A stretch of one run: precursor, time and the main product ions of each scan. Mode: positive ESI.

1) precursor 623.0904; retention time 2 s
331.986 14
394.009 23
414.016 14
456.030 20
476.039 21
478.035 39
540.057 96
541.059 13
558.070 30
623.090 100

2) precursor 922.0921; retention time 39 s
326.065 7
347.058 9
394.956 6
427.762 6
462.066 15
478.997 6
573.900 6
580.954 7
593.931 11
922.092 100

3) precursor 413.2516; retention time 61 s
198.132 19
216.143 100
217.148 18
232.137 6
234.158 32
306.151 7
359.216 6
377.230 9
395.240 8
413.251 24

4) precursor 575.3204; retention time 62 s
214.125 9
216.143 100
232.140 21
234.155 56
235.161 9
378.207 12
396.224 19
539.290 14
557.309 9
575.318 33

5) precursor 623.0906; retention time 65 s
394.009 17
414.014 15
416.010 16
456.031 19
476.038 21
478.035 34
540.058 91
541.062 14
558.071 30
623.092 100

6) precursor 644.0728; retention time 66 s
122.936 27
207.066 15
226.972 11
232.933 9
242.947 23
248.908 9
258.922 31
300.921 15
521.290 11
644.073 100

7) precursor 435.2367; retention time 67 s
143.045 28
153.114 29
165.117 18
195.128 100
273.167 43
279.157 29
315.181 90
316.185 24
399.212 21
435.236 95

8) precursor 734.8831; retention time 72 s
122.936 40
174.954 20
190.930 14
226.972 18
242.948 100
258.923 74
274.899 12
326.918 13
378.939 12
394.913 18

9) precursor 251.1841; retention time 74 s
112.087 8
114.100 13
154.099 16
156.115 15
198.132 86
199.135 15
215.160 15
216.144 100
217.147 17
251.185 15

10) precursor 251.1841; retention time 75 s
126.104 7
154.101 24
156.116 11
198.131 88
199.132 17
215.160 16
216.142 100
217.147 11
233.168 7
251.187 11

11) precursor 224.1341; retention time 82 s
95.032 13
98.069 14
110.080 20
112.060 66
113.062 18
128.084 16
134.081 13
140.084 13
188.108 100
206.119 51

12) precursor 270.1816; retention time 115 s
98.069 9
141.079 16
156.092 7
164.135 7
165.118 26
183.129 33
210.143 63
211.127 100
212.132 8
270.181 25

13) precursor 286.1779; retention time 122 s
136.085 6
139.063 19
175.134 5
181.114 100
182.115 6
209.112 61
210.115 6
227.124 47
269.148 10
286.179 19

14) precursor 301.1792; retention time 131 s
110.079 10
112.099 15
127.098 100
128.080 10
130.101 10
141.114 25
155.097 59
156.098 9
169.113 22
244.154 24

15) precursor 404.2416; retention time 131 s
141.079 19
195.132 93
205.118 19
223.129 56
225.144 70
253.140 19
320.190 100
321.198 20
322.169 21
350.205 42

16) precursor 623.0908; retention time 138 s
394.006 17
414.015 12
416.014 11
456.030 19
476.039 17
478.034 29
540.057 87
541.063 11
558.070 31
623.090 100

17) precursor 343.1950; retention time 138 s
100.031 12
110.080 14
127.099 100
129.116 11
155.096 24
156.089 13
180.115 12
189.105 49
203.061 12
286.177 17

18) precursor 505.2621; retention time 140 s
184.075 12
189.104 31
205.117 100
233.113 31
235.130 49
253.142 98
263.128 14
286.166 25
421.214 52
451.222 22

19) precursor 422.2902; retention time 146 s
195.166 58
207.133 36
225.145 46
237.146 19
241.179 80
243.197 22
255.157 36
338.239 100
368.257 37
422.285 20

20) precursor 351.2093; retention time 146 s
126.104 31
171.099 19
176.126 45
188.111 33
189.145 18
223.166 29
225.145 23
265.147 40
267.158 100
313.170 38

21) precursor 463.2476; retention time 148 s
205.117 100
233.112 31
234.120 22
235.130 38
236.126 25
244.155 25
253.144 64
263.125 18
379.196 77
409.210 20

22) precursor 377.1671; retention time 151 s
102.064 40
133.073 41
155.099 16
181.076 17
182.061 35
199.090 33
217.102 100
227.088 34
245.101 30
375.212 22

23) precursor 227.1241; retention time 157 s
141.080 59
143.144 9
167.099 21
169.076 34
169.113 8
194.959 7
200.119 8
211.091 100
212.096 13
212.974 15

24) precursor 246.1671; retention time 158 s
116.081 100
130.067 12
140.087 12
156.091 16
175.131 15
181.114 25
209.077 18
209.107 15
227.123 42
228.135 22

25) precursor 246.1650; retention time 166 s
114.102 12
116.081 100
116.133 12
117.086 10
143.130 13
156.093 21
182.148 11
209.112 19
227.123 54
228.145 19

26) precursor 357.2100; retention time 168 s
127.099 18
155.102 11
158.108 10
169.107 19
171.090 17
179.131 11
187.124 100
210.128 12
244.154 47
355.218 11

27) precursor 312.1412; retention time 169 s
133.043 43
143.071 22
164.085 36
182.101 24
200.110 40
230.109 26
248.118 45
276.117 100
277.118 24
294.128 26

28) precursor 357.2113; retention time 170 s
127.099 18
155.094 38
171.092 19
187.124 100
188.129 14
198.137 14
212.130 13
225.146 22
244.150 28
333.203 13

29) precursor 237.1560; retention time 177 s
110.080 100
111.084 14
118.953 4
164.133 15
166.080 15
209.161 9
217.130 8
220.129 7
235.138 25
237.159 26

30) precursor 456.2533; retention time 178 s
127.098 35
130.096 18
143.098 22
155.094 35
171.090 17
189.105 80
284.686 17
286.168 100
343.189 22
372.225 19

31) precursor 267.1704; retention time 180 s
110.082 23
122.081 100
123.090 86
124.096 26
209.160 80
210.164 21
211.127 53
237.158 57
239.173 70
267.172 47

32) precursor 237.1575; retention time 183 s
110.081 100
111.082 5
136.088 5
138.079 4
164.136 25
166.078 7
209.158 8
220.125 10
235.140 4
237.160 26

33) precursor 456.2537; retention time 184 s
112.062 13
127.099 12
130.100 14
155.097 28
171.090 28
189.107 58
268.167 29
286.167 100
287.181 14
343.188 14

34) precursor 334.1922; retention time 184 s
114.099 22
128.082 15
149.073 16
159.127 100
169.114 19
175.123 16
201.139 16
207.132 20
247.145 16
253.144 23

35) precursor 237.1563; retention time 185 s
110.082 100
111.086 6
138.080 8
139.098 6
164.135 31
166.078 9
209.158 25
220.127 6
235.144 7
237.157 25

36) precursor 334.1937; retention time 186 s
98.106 14
114.099 16
115.098 12
130.058 14
148.076 12
156.098 13
159.127 100
191.137 11
217.104 18
255.161 17

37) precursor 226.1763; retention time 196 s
120.092 9
125.083 100
126.086 24
141.080 22
153.080 9
154.089 35
181.148 33
184.971 10
209.147 85
210.150 25

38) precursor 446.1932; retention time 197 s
152.071 100
164.122 9
176.071 24
194.086 22
218.087 10
278.118 14
296.131 22
307.163 9
314.139 40
444.265 13

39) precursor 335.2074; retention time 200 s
159.129 100
160.128 18
181.115 18
189.109 12
197.121 18
207.128 22
209.108 16
214.144 13
253.142 15
335.210 30

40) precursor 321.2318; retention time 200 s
102.064 9
112.062 100
129.117 8
142.131 9
159.125 8
164.122 14
166.069 8
178.081 6
237.183 35
240.116 6

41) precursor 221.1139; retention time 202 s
104.064 16
110.082 8
125.097 8
130.076 67
132.056 100
133.055 15
157.087 48
158.075 44
175.107 13
203.111 9

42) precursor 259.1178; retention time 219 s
110.083 25
112.061 100
113.070 17
149.085 44
167.095 80
195.095 79
196.097 15
213.105 63
225.145 18
259.118 27

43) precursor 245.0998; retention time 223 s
116.085 11
125.047 12
135.069 12
139.062 100
153.081 14
163.070 13
181.077 60
199.091 10
209.069 10
228.143 13

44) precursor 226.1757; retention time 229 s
125.082 71
126.082 5
136.121 5
153.079 7
154.087 31
155.085 6
181.151 13
209.148 100
210.151 13
226.174 10

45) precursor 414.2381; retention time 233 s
127.098 15
155.094 20
189.104 100
209.114 18
211.130 18
217.137 16
226.140 11
244.156 16
286.167 79
414.242 21

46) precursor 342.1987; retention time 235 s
155.096 14
179.058 13
194.146 13
195.131 13
227.131 23
245.134 100
246.137 23
247.136 11
255.165 13
271.172 12

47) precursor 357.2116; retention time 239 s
110.078 7
127.098 19
128.080 7
143.094 36
155.097 20
171.092 16
187.124 100
188.131 8
244.152 23
357.215 7

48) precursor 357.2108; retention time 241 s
110.084 6
127.098 48
143.096 27
155.097 24
171.091 16
187.124 100
188.133 12
207.132 9
227.122 6
244.154 29

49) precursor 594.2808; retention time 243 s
150.068 21
189.105 100
207.095 20
251.088 11
260.145 16
278.138 18
322.132 11
352.146 23
370.160 16
540.239 11

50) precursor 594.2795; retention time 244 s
150.070 20
180.084 26
189.103 100
260.148 19
281.107 18
299.118 19
322.135 37
352.145 26
510.239 22
540.261 19

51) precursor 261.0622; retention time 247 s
97.034 11
98.990 13
121.087 30
149.084 62
167.097 100
195.095 93
203.929 10
213.106 47
214.109 13
259.118 19

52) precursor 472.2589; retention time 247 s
181.110 13
205.098 17
209.111 35
251.136 10
268.164 20
308.164 15
343.202 35
344.196 18
388.222 12
472.259 100

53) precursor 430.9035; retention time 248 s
136.947 13
159.127 30
187.127 18
190.981 10
234.931 20
252.942 63
270.953 100
288.963 15
334.199 16
350.928 24

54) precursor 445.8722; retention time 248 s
110.080 11
143.093 14
249.131 13
249.897 44
250.898 19
267.906 43
270.952 16
285.922 100
347.885 19
365.900 15

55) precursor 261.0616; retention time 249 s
98.993 31
121.088 11
149.083 49
150.090 9
167.096 67
168.102 9
195.094 100
213.109 24
241.113 11
259.118 21

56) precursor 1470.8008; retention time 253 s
196.980 58
294.966 75
392.951 100
490.940 49
588.924 53
686.910 38
688.906 4
784.884 10
882.883 14
1078.851 4

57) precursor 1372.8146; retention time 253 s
98.992 6
196.980 63
294.967 88
392.952 100
490.942 66
588.925 29
686.910 14
784.892 15
882.883 10
980.910 5

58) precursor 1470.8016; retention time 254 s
196.980 86
294.965 80
392.951 100
490.937 69
588.929 56
590.921 11
686.910 54
784.898 27
882.874 10
980.866 7

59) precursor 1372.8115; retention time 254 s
196.980 63
294.964 100
392.954 87
393.959 5
490.939 72
492.936 7
588.920 55
686.908 26
784.894 13
882.889 6

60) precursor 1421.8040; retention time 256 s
98.992 12
196.978 100
294.969 78
392.953 68
490.936 52
539.063 12
588.923 58
686.906 24
784.893 16
980.876 12

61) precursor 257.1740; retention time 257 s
100.085 31
120.092 7
128.082 100
149.084 11
167.092 15
176.978 13
184.091 8
195.100 12
211.155 7
213.110 16

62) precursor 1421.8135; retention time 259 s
196.980 100
294.965 57
343.080 7
392.954 61
441.071 17
490.936 35
588.923 31
686.909 20
784.903 14
882.879 8

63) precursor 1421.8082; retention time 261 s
196.979 100
294.966 80
392.952 87
490.938 54
539.069 7
588.928 59
686.909 23
784.894 27
882.878 22
980.851 8

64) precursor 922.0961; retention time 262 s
234.923 6
270.980 6
282.207 5
332.917 6
350.932 19
378.719 6
430.902 60
535.637 5
842.101 5
922.095 100

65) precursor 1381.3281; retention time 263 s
196.978 100
294.965 61
392.950 41
414.940 9
490.939 15
588.920 14
605.946 9
686.910 14
882.854 8
899.897 10

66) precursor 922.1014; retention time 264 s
136.956 5
196.977 5
270.960 5
323.201 5
332.921 8
350.928 32
430.903 35
448.924 7
528.879 11
922.095 100

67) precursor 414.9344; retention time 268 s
120.977 100
138.994 5
149.075 6
218.960 15
240.162 4
254.982 5
268.171 4
286.170 4
318.926 5
336.939 6

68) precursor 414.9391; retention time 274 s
120.977 100
122.978 6
138.985 4
149.073 12
187.142 5
189.108 8
218.964 36
256.966 7
286.175 5
336.939 8

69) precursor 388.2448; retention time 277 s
179.135 100
180.139 13
207.133 35
209.149 54
238.182 16
304.193 79
305.199 20
316.197 8
334.212 19
388.243 13

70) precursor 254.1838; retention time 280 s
97.084 17
98.072 11
125.083 24
166.150 16
167.134 70
194.146 65
195.130 100
196.135 23
236.969 12
254.185 40

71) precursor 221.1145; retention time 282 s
120.977 12
130.078 100
131.079 16
132.057 59
133.062 8
154.954 10
157.091 64
158.075 48
159.080 25
175.099 13

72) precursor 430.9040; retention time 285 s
148.078 7
159.125 10
187.124 10
201.143 6
234.925 12
252.941 29
270.955 100
288.969 13
336.921 6
350.931 14

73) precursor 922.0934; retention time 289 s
112.065 5
332.921 7
334.721 5
350.928 12
365.900 7
430.901 22
445.865 30
790.071 9
791.743 6
922.090 100

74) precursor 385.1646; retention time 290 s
125.083 15
136.075 30
179.135 100
207.131 34
209.147 56
226.174 12
238.178 23
304.194 76
334.213 12
352.220 12

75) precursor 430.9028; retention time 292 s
154.955 7
173.140 6
187.125 11
190.983 6
201.140 6
234.933 21
252.943 36
270.956 100
288.967 8
350.920 13

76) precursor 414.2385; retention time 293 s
120.977 100
127.098 43
141.115 48
143.096 45
155.095 73
169.113 41
171.092 75
226.141 35
244.152 94
301.179 54

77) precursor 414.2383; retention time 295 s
120.976 54
127.098 27
143.094 23
155.096 57
169.113 26
171.092 62
244.151 100
301.177 36
311.201 25
414.233 26

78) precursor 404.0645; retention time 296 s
112.060 100
127.099 25
141.114 21
155.097 19
159.088 14
191.079 25
226.139 16
229.154 12
244.155 22
256.158 14

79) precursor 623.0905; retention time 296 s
331.986 14
394.008 23
414.016 16
416.012 15
456.030 21
476.039 21
478.034 40
540.057 99
558.069 32
623.091 100

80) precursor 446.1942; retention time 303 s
152.070 100
153.075 11
176.071 12
194.087 35
230.088 12
278.117 16
285.923 8
296.126 15
314.140 48
315.139 8

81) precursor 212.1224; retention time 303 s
125.083 100
126.089 13
137.062 6
138.140 5
138.943 6
153.080 14
154.951 7
185.129 6
195.091 16
196.104 8

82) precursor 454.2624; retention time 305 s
136.089 21
171.092 19
189.106 20
245.152 100
273.150 32
275.163 37
286.168 25
370.210 98
371.211 30
400.221 18

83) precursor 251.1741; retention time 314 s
110.082 100
111.084 6
166.076 9
178.150 47
179.154 7
205.166 4
223.177 13
224.180 4
234.150 6
251.174 40

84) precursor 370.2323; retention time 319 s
176.123 18
179.137 35
185.106 24
207.133 25
209.149 100
288.197 19
292.191 36
316.196 46
352.225 22
370.236 61

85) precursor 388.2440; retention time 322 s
125.081 13
177.115 11
179.135 94
180.138 20
207.131 74
209.149 72
304.194 100
305.193 20
334.210 20
352.219 12

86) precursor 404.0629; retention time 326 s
95.058 7
110.079 7
112.062 100
127.098 10
141.112 10
173.069 7
222.110 7
303.166 6
320.138 7
391.727 6

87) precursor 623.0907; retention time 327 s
331.985 10
394.008 22
414.015 12
416.011 12
456.032 17
476.038 21
478.036 35
540.057 85
558.069 31
623.090 100

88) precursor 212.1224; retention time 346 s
125.082 100
126.093 7
153.082 11
156.147 6
171.095 9
184.130 5
192.975 6
194.953 6
195.093 45
196.095 6

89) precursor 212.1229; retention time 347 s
125.082 100
126.083 22
127.089 9
138.139 6
148.943 6
153.082 38
168.070 8
184.121 8
190.951 6
195.094 76

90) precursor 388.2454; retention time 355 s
179.136 78
181.151 49
207.133 28
209.147 92
210.149 22
238.178 100
304.195 42
306.212 63
334.209 21
388.244 21

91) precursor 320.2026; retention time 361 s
112.053 11
136.087 12
179.137 9
183.131 12
233.148 48
260.157 11
261.147 100
262.153 23
263.152 10
320.202 35

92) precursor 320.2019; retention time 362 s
98.070 8
167.114 9
188.126 7
216.117 8
233.151 50
234.148 6
261.147 100
262.151 23
303.181 8
320.203 14

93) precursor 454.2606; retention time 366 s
136.074 100
137.075 6
229.154 11
245.148 12
268.126 26
275.168 9
304.194 17
370.211 30
382.212 6
454.265 8

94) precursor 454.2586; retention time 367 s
136.074 100
136.107 5
137.079 8
245.153 14
268.129 42
269.135 7
275.163 12
304.194 18
370.211 26
400.226 5

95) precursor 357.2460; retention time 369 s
130.062 34
136.083 8
147.091 59
183.132 8
183.167 100
184.165 8
187.126 8
211.169 9
260.185 15
311.163 8

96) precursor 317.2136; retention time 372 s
98.067 6
105.046 5
122.079 6
136.089 6
188.125 9
210.091 6
216.124 14
233.151 24
260.167 5
261.148 100

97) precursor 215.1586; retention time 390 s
106.071 6
116.082 13
119.082 7
127.101 20
130.125 6
155.096 100
156.103 7
170.112 7
200.956 5

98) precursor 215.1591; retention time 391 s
99.100 10
110.076 8
115.921 10
116.081 8
117.084 7
127.097 15
137.089 8
155.095 100
157.102 8
187.142 7

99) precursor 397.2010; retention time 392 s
132.100 5
197.111 26
225.109 100
226.110 13
228.147 5
232.106 6
232.127 6
243.119 27
244.128 9
245.129 5

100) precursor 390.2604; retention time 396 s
179.135 69
180.143 23
181.150 57
207.136 30
209.148 100
211.167 41
238.178 28
304.194 98
306.209 55
336.223 21

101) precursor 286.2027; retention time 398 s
114.103 9
129.112 7
130.063 7
130.098 7
155.096 22
159.097 10
165.079 7
183.167 100
189.140 18
190.983 11

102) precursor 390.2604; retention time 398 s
179.136 57
181.150 74
207.133 35
209.150 100
211.163 28
238.178 46
304.194 62
306.211 85
307.212 25
336.227 26

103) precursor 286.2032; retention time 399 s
122.111 7
130.099 15
142.097 19
155.092 15
183.166 100
184.162 22
187.125 9
187.187 8
189.139 13
211.167 16

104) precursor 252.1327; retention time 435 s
98.069 6
119.046 5
122.107 3
125.082 8
136.074 96
137.074 10
167.134 15
194.148 6
195.131 100
196.131 4

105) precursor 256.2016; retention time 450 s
98.071 42
125.079 8
127.100 15
167.128 18
169.150 39
195.130 61
196.133 17
197.146 100
198.141 13
256.202 21

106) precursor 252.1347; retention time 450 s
119.053 9
125.079 13
131.009 8
136.073 99
137.077 11
158.100 8
167.024 8
195.130 100
208.125 10
250.159 10

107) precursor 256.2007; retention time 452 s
98.069 9
110.080 8
124.120 18
138.105 8
152.124 14
169.149 33
195.134 71
196.129 8
197.147 100
198.157 17

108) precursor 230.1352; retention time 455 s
113.079 12
130.064 10
141.079 17
159.092 15
166.075 10
184.126 86
202.989 15
212.133 15
212.968 9
230.134 100

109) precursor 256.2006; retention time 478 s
98.070 15
127.101 13
167.133 9
169.149 33
170.153 9
181.154 5
195.133 7
197.147 100
198.149 10
256.205 19

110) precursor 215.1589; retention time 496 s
98.068 6
100.082 9
105.082 6
125.083 100
126.087 10
132.097 9
139.137 8
149.119 8
173.120 11
174.117 5

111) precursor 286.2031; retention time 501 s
110.081 20
116.083 23
127.099 43
143.129 20
152.073 18
155.096 32
183.166 100
184.169 14
189.141 21
229.177 51

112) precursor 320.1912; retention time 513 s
110.080 17
120.092 91
127.098 100
143.130 17
155.096 21
159.127 95
173.147 49
201.144 32
263.163 59
264.169 19

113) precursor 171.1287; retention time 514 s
96.054 9
98.106 44
99.061 6
113.046 22
117.076 8
128.070 7
142.074 12
144.098 18
168.088 23
169.091 100

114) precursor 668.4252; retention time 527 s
169.149 10
183.167 12
184.126 12
211.166 11
212.122 44
229.175 100
230.179 13
266.138 13
337.219 34
440.293 36

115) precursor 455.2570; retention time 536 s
167.097 6
169.151 7
181.117 7
183.164 11
195.098 7
213.108 7
215.160 100
216.162 13
227.160 8
293.184 6

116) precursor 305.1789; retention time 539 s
112.086 100
113.090 18
120.093 13
136.078 10
144.118 13
152.070 12
162.106 34
208.118 37
259.168 11
305.178 7

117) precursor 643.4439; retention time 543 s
127.098 25
155.096 42
183.168 96
211.164 100
217.151 24
229.177 32
284.165 32
342.270 96
343.274 22
399.241 24

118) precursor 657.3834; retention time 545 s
201.141 7
211.164 4
226.136 4
459.264 3
556.326 17
557.334 7
595.378 12
596.378 3
639.378 3
657.385 100

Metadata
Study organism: Colostethus panamansis
MS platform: maXis
Study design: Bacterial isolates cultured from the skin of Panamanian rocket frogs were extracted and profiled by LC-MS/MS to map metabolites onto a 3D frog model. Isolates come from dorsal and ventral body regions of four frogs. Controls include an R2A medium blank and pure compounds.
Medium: R2A broth
Extract: ethyl acetate
Setting: dorsal skin
Dataset: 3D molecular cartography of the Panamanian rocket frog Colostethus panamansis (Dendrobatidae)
